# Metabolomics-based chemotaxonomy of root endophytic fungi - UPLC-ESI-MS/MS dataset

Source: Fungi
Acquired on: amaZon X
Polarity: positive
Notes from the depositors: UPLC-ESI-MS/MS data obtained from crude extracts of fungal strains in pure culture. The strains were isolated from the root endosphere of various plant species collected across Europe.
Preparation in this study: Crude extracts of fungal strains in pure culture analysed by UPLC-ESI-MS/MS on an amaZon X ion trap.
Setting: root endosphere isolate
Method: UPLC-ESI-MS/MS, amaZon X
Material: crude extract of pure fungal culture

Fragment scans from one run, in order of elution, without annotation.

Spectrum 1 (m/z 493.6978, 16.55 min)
m/e  I
243.156  27
244.239  6
261.183  39
262.219  13
279.178  29
280.213  7
313.153  6
474.841  11
475.353  100
476.356  24

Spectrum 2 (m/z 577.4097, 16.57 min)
m/e  I
227.210  6
237.128  8
247.244  5
252.987  16
254.199  5
265.203  12
277.200  8
279.022  4
284.209  6
295.204  77
299.079  12
317.173  5
319.240  6
333.116  4
393.084  8
405.138  12
405.291  4
408.929  4
436.178  5
447.022  6
489.297  4
501.365  6
519.278  11
533.398  7
535.355  100
536.270  14
536.389  5
537.363  5
556.125  6
558.140  5
559.167  10
560.323  14
575.247  31

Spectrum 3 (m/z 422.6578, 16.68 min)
m/e  I
134.065  44
148.077  16
296.207  10
322.207  9
336.228  100
337.202  47
338.226  10
350.202  8
351.276  6

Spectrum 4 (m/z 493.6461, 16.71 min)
m/e  I
145.088  8
167.066  7
191.091  7
199.991  5
217.064  4
218.136  5
219.035  7
241.183  4
242.050  4
243.185  29
244.142  7
250.193  6
259.058  8
260.187  4
261.175  55
262.199  8
277.129  22
278.206  43
279.220  40
295.123  15
296.155  17
305.116  5
313.301  6
434.353  5
447.108  6
449.255  5
450.272  4
451.268  5
474.321  9
474.780  6
475.409  100
476.370  24

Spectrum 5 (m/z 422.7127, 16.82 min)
m/e  I
134.122  22
148.106  15
296.219  6
322.209  8
336.236  100
337.223  39
338.184  5
350.202  10
351.257  9

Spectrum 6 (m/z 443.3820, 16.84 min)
m/e  I
195.001  15
205.209  17
244.098  11
248.837  18
253.053  10
261.088  100
262.091  38
263.230  11
271.156  13
309.303  14
318.155  16
341.183  19
342.215  13
344.107  24
359.174  13
360.991  14
363.209  11
367.182  11
372.195  10
374.250  16
381.029  15
385.209  13
387.123  14
389.114  32
395.207  12
397.281  21
397.992  16
398.651  12
399.303  11
400.178  12
400.963  15
414.764  13
419.803  10
424.183  12
425.372  12
427.219  10

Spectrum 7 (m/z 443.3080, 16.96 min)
m/e  I
217.928  13
233.178  13
244.084  13
245.154  14
261.080  100
270.995  21
294.928  14
298.279  16
301.225  33
305.171  25
314.143  16
315.165  13
316.103  19
318.087  14
330.147  14
333.220  18
335.031  26
341.253  19
344.051  49
357.138  19
360.990  14
364.714  15
367.241  13
374.129  17
387.248  16
397.201  17
399.128  34
400.945  15
401.264  16
405.178  12
410.282  13
424.268  14
425.225  28
426.078  27
427.191  43
433.210  20

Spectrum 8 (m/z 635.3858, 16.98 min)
m/e  I
242.116  7
253.019  10
269.031  13
281.274  14
295.170  47
296.147  5
311.206  24
312.045  7
313.164  12
339.210  9
342.053  8
344.084  9
353.121  63
354.173  14
434.897  8
463.401  6
505.803  5
510.303  9
511.365  5
520.772  7
536.366  8
576.459  5
577.308  6
582.240  9
589.311  19
590.345  14
593.355  100
594.310  36
594.446  6
602.388  6
616.334  9
617.011  5
617.262  21
618.261  10
626.053  6
633.309  17

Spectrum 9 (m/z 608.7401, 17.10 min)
m/e  I
260.960  11
268.900  35
270.932  7
277.209  6
280.116  10
284.921  9
326.212  12
329.132  14
354.964  100
370.988  11
373.712  7
380.367  11
405.241  6
423.962  10
463.193  16
463.391  17
477.053  7
479.305  9
496.365  8
519.457  48
521.168  7
523.632  8
529.388  19
535.366  10
536.335  6
547.281  23
561.164  6
571.461  8
579.801  8
587.075  10
590.310  8
591.120  12
592.286  12
600.366  6
601.429  8
607.150  8

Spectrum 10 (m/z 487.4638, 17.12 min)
m/e  I
213.178  18
242.221  28
243.992  32
244.871  16
265.228  78
291.147  18
305.033  100
315.112  31
323.116  25
336.115  29
337.138  28
342.190  16
343.135  15
345.145  70
351.741  19
359.104  16
361.397  17
364.241  17
375.198  17
377.366  15
424.866  21
431.108  27
441.104  33
441.986  20
442.208  27
443.242  36
444.085  16
445.200  17
446.124  23
446.285  27
458.053  18
463.337  15
469.357  20
470.259  17
471.235  38
485.308  19

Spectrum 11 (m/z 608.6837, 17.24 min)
m/e  I
193.022  8
235.022  7
268.850  19
297.022  7
313.960  7
323.300  8
327.050  9
329.209  10
348.272  10
351.084  6
355.015  100
395.428  6
422.147  10
467.178  7
474.365  6
476.930  14
482.084  11
491.117  8
495.307  15
496.210  8
509.522  6
518.461  13
519.437  12
522.334  12
530.303  13
545.055  7
549.087  8
550.266  11
551.393  7
552.298  10
571.334  10
579.411  9
581.053  7
589.365  16
590.363  13
591.426  35

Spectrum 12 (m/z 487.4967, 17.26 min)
m/e  I
135.136  13
177.000  26
211.178  12
227.047  19
230.991  19
253.038  17
266.212  24
277.259  17
291.366  19
296.334  14
300.764  20
305.099  100
314.741  20
315.100  27
317.130  64
345.129  15
346.071  14
352.054  20
360.272  15
372.085  12
376.163  30
410.144  15
419.116  16
427.122  17
429.247  14
431.803  21
440.485  14
441.162  23
443.172  12
445.210  28
446.243  16
468.377  19
469.171  23
470.014  13
470.325  33
471.047  22

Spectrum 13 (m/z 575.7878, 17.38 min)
m/e  I
239.058  42
263.151  36
279.148  86
284.741  28
291.098  49
296.194  30
301.178  46
317.186  46
318.200  72
323.115  37
363.333  34
393.043  44
393.290  40
394.118  44
405.130  49
406.173  24
490.429  39
503.495  29
507.326  25
512.023  27
517.464  100
519.112  31
523.398  27
528.249  29
529.011  34
529.330  74
530.479  58
531.185  43
532.350  38
535.352  38
556.033  31
556.367  28
557.420  45
557.989  25
559.002  49
559.256  91

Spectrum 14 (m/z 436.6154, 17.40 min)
m/e  I
134.072  26
148.104  11
176.104  4
194.979  12
195.188  4
196.039  10
239.075  12
249.209  5
251.084  5
252.273  7
279.067  5
322.223  7
329.167  11
336.223  85
337.191  13
350.251  100
351.246  41
352.080  8
352.355  4
364.314  10
365.225  7
379.704  4
391.153  19
392.026  6
392.310  9
415.272  4
417.147  8
421.275  5

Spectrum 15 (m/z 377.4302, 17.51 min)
m/e  I
131.049  6
155.122  5
183.088  19
185.114  4
195.092  8
197.054  7
199.116  12
213.118  7
223.116  6
227.099  8
237.133  9
238.175  5
241.112  5
251.147  37
252.111  16
253.111  24
265.098  5
269.209  7
279.164  10
283.173  15
293.173  100
294.165  23
297.185  13
307.153  23
308.175  10
309.235  4
311.145  7
321.195  5
335.217  7

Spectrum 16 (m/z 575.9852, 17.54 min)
m/e  I
161.178  24
164.961  33
177.116  31
185.022  21
191.085  19
198.209  18
239.106  79
247.181  23
265.157  90
266.178  18
279.159  47
291.234  34
298.302  31
310.241  23
313.296  34
313.928  30
319.166  62
337.132  55
341.241  17
393.129  100
404.994  24
407.428  17
422.241  23
437.050  18
474.310  24
491.213  48
505.369  18
513.432  21
517.305  53
546.554  19
556.993  18
558.425  18
559.209  41
561.741  20
564.022  18
574.367  47

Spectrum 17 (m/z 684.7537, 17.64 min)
m/e  I
355.010  24
356.012  9
358.925  5
359.942  6
361.294  4
429.018  100
430.017  24
430.985  14

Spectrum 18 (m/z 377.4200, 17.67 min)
m/e  I
129.128  7
143.084  7
150.983  7
157.060  10
159.079  15
165.116  7
171.149  7
195.084  13
197.089  8
201.116  6
209.020  11
224.065  6
225.197  9
227.078  14
229.115  6
234.784  6
237.119  14
251.104  43
253.155  35
265.215  7
269.185  13
279.180  7
283.121  14
293.165  100
294.194  17
297.226  15
306.226  6
307.141  25
321.116  6
331.038  8
333.085  7
336.315  7
341.116  7
358.397  6
359.245  8
374.261  6

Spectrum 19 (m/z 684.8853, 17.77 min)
m/e  I
355.019  26
356.038  7
358.889  9
428.989  100
430.016  41
430.999  8

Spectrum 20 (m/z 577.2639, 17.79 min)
m/e  I
207.065  23
221.231  13
239.134  43
247.288  21
265.191  27
277.190  46
291.122  20
298.209  19
313.312  15
319.152  21
321.070  15
337.233  19
338.181  14
347.272  15
392.043  16
396.856  17
421.303  17
486.241  18
501.866  13
503.666  16
515.420  18
517.375  13
531.424  24
535.061  13
543.047  18
546.116  14
551.149  25
551.341  16
552.613  15
554.803  15
555.272  21
557.208  36
559.300  17
560.147  17
560.549  18
575.430  100

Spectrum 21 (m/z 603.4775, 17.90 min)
m/e  I
177.163  22
223.213  17
245.205  26
246.195  23
247.249  30
263.255  18
265.224  100
303.258  30
319.066  26
320.897  26
339.081  37
339.331  20
400.205  30
410.870  50
419.181  30
430.836  18
479.197  20
512.418  21
521.212  20
527.330  19
529.384  25
541.085  26
556.335  25
557.260  26
558.560  29
561.123  19
575.156  20
580.234  20
582.666  17
583.332  26
584.367  20
586.346  18
587.326  20
594.991  19
595.661  22
597.273  20

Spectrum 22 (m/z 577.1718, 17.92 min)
m/e  I
234.998  24
239.228  41
241.139  44
242.099  50
247.150  22
265.198  100
269.252  20
277.172  63
291.054  21
297.119  30
302.245  19
321.095  26
335.150  24
336.316  23
338.171  31
339.195  34
344.959  23
354.167  20
400.397  31
427.215  19
444.172  20
503.375  20
511.579  19
513.522  19
515.425  26
529.273  21
535.263  21
536.463  20
555.705  30
556.240  25
557.516  40
559.199  44
560.608  19
561.197  21
571.110  33
575.314  83

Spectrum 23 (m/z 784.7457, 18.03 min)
m/e  I
259.991  36
427.084  45
502.213  62
529.246  37
529.577  40
598.363  67
599.418  43
601.411  45
602.894  39
603.413  50
627.077  34
642.400  40
643.501  42
668.772  41
675.504  43
717.273  38
720.149  39
722.399  100
723.616  35
727.491  52
736.402  64
737.075  59
737.382  97
738.196  82
738.523  36
755.367  36
757.151  47
760.286  35
761.566  48
765.384  67
765.937  40
767.114  46
771.060  34
773.713  34
775.398  53
776.075  47

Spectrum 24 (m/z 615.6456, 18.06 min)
m/e  I
199.147  9
289.204  8
302.284  6
311.181  6
335.187  12
337.167  19
339.272  12
351.209  6
365.227  8
375.373  8
405.318  8
415.195  6
435.209  8
439.208  9
477.261  6
487.372  6
489.283  7
503.353  13
505.301  17
517.368  6
523.446  28
524.413  14
531.214  12
531.460  10
533.299  7
541.405  18
542.391  9
543.336  6
557.368  7
559.363  14
579.399  13
596.487  9
597.375  100
597.525  12
598.388  39
599.391  11

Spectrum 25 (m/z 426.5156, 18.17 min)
m/e  I
119.073  29
142.092  28
143.049  22
145.071  31
157.058  28
159.122  38
160.131  27
161.087  46
171.055  53
175.150  27
185.129  28
190.046  22
197.125  32
208.130  28
211.048  29
213.162  53
225.015  20
226.231  28
253.124  28
255.138  28
270.063  20
281.152  25
296.187  24
324.230  23
326.132  20
327.112  73
337.231  35
352.134  46
363.179  32
364.209  20
379.305  19
380.291  100
381.339  34
394.278  29
396.354  24
407.306  32

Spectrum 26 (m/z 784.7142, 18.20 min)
m/e  I
372.898  68
481.303  46
502.208  44
511.250  62
520.313  67
529.178  41
575.448  47
599.426  51
611.178  41
616.531  56
643.575  63
676.960  71
679.188  49
681.215  42
693.297  71
695.273  100
697.397  63
700.303  41
701.417  70
701.731  47
723.337  59
736.204  47
736.381  62
737.378  44
738.271  70
740.305  41
744.323  42
750.461  51
757.451  71
759.647  51
760.330  47
763.397  48
766.187  47
769.370  64
778.303  60
779.835  42

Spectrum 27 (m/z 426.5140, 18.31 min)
m/e  I
142.971  43
145.064  98
147.044  54
157.085  52
159.077  69
161.181  90
173.036  84
189.081  34
198.101  34
200.184  33
213.082  53
214.075  38
230.260  50
241.097  52
242.061  37
253.143  46
265.228  42
266.163  44
270.145  34
271.100  53
283.120  36
285.220  40
323.272  33
327.123  76
327.321  50
337.235  48
338.146  100
380.237  86
381.243  49
391.772  35
394.373  43
395.315  54
401.739  75
407.342  50
408.233  71
409.320  53

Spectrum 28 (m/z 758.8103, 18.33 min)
m/e  I
298.874  62
303.027  33
332.868  25
344.084  28
428.911  91
444.998  38
503.003  28
545.025  34
585.187  33
587.929  37
605.147  38
631.584  57
656.162  33
659.384  49
663.369  29
665.303  52
666.303  35
674.460  32
677.523  32
682.055  36
683.918  29
687.400  39
702.426  57
710.588  27
711.358  37
713.738  34
717.227  66
732.584  31
735.303  33
736.313  100
736.807  31
739.111  55
739.465  45
740.670  97
741.462  30
742.334  80

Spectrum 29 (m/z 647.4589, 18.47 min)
m/e  I
291.002  11
329.049  15
347.028  14
358.991  11
385.108  34
386.172  17
386.810  14
418.053  11
441.242  100
442.168  39
477.551  10
508.055  12
533.647  14
535.618  17
537.899  11
569.643  19
586.564  34
587.054  16
587.801  18
591.213  35
591.408  14
599.853  13
600.659  17
601.578  12
602.479  19
609.053  11
609.454  16
610.600  16
611.401  14
611.568  10
615.593  19
622.412  12
625.948  13
629.275  17
629.865  13
631.585  12

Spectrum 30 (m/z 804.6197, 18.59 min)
m/e  I
383.241  19
559.480  49
595.821  29
597.809  21
598.011  17
615.087  17
628.741  20
655.968  19
658.810  100
659.691  24
665.827  26
685.610  17
691.706  18
702.862  20
703.061  26
703.485  85
703.958  23
704.277  53
704.456  54
717.397  23
720.555  22
742.491  20
744.087  29
755.116  18
756.347  58
756.552  31
757.029  17
758.534  43
759.293  24
762.427  17
763.810  26
778.648  29
780.179  18
784.547  24
787.958  42
788.958  29

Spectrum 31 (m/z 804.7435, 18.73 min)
m/e  I
504.283  28
534.678  35
587.522  52
595.829  100
596.073  40
597.834  36
613.789  28
638.366  28
658.710  33
666.838  43
703.027  74
703.514  94
704.334  32
704.744  44
705.833  36
706.370  27
717.486  27
727.709  31
734.273  53
740.616  32
747.274  33
748.648  30
756.750  47
757.843  40
758.509  51
760.055  42
762.418  27
763.677  36
764.853  35
765.960  54
771.616  44
775.367  30
778.740  67
785.246  44
786.532  72
797.710  38

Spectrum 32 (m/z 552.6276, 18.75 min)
m/e  I
219.053  9
346.779  9
361.843  100
422.072  12
427.014  12
448.098  8
453.265  11
453.659  8
455.174  31
476.365  11
489.030  8
489.894  8
490.331  11
490.673  19
491.003  14
491.397  21
492.414  10
492.702  15
493.168  9
493.421  21
494.275  31
494.906  10
499.198  8
500.338  8
501.880  9
505.470  10
505.845  11
506.229  10
507.939  8
509.099  16
519.198  8
521.209  10
522.797  20
523.044  14
523.453  28
523.734  20

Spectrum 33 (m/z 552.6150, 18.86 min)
m/e  I
359.838  16
361.312  10
361.877  100
362.816  12
427.109  9
451.923  9
453.000  11
455.113  14
456.352  8
456.930  8
471.712  9
473.555  12
489.180  15
489.866  11
491.277  23
491.795  27
492.416  9
493.383  11
494.105  14
494.667  10
495.057  9
495.320  24
497.578  11
497.913  9
498.455  8
500.480  9
506.594  9
523.175  19
523.381  14
523.670  12
524.076  9
532.017  18
534.027  10
535.062  9
537.810  8
548.543  10

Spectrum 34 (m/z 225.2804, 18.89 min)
m/e  I
127.053  29
148.989  7
155.990  13
175.209  59
181.084  16
183.016  29
200.760  47
200.955  33
201.999  22
204.869  22
205.088  13
205.802  10
207.062  100
208.022  29

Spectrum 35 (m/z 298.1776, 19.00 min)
m/e  I
180.015  69
181.036  10
182.059  9
279.190  5
280.051  100

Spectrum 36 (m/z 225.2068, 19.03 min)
m/e  I
145.022  9
165.022  12
169.022  10
176.959  13
178.115  8
178.990  29
200.907  100
205.102  16
206.932  62
221.947  21

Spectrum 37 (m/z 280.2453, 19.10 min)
m/e  I
147.953  4
149.033  4
149.985  6
153.062  8
179.989  100
181.020  11
182.082  9
247.990  5
252.080  10
262.103  5
263.227  6

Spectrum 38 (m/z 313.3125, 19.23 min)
m/e  I
107.053  19
109.080  68
110.053  35
111.077  14
118.959  21
125.016  17
134.972  56
137.022  38
151.125  39
159.161  23
163.020  12
169.024  34
177.084  20
189.177  5
202.991  27
211.801  11
217.271  10
219.209  15
239.271  12
243.772  100
247.303  32
251.088  65
255.899  36
256.219  5
257.046  44
258.040  26
258.258  7
271.336  18
272.803  12
285.114  20
289.767  6
292.772  17
293.091  15
295.237  50
296.303  16
296.959  34

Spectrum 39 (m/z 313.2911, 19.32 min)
m/e  I
108.873  33
109.026  25
115.085  27
118.959  19
123.091  100
137.053  39
149.147  35
186.865  14
187.122  15
198.991  18
212.022  39
215.240  16
221.085  41
222.084  42
231.084  21
237.241  14
239.083  13
256.010  35
258.239  15
279.307  70
285.709  54
290.272  17
291.710  17
292.772  34
296.116  30
309.740  21
310.973  28
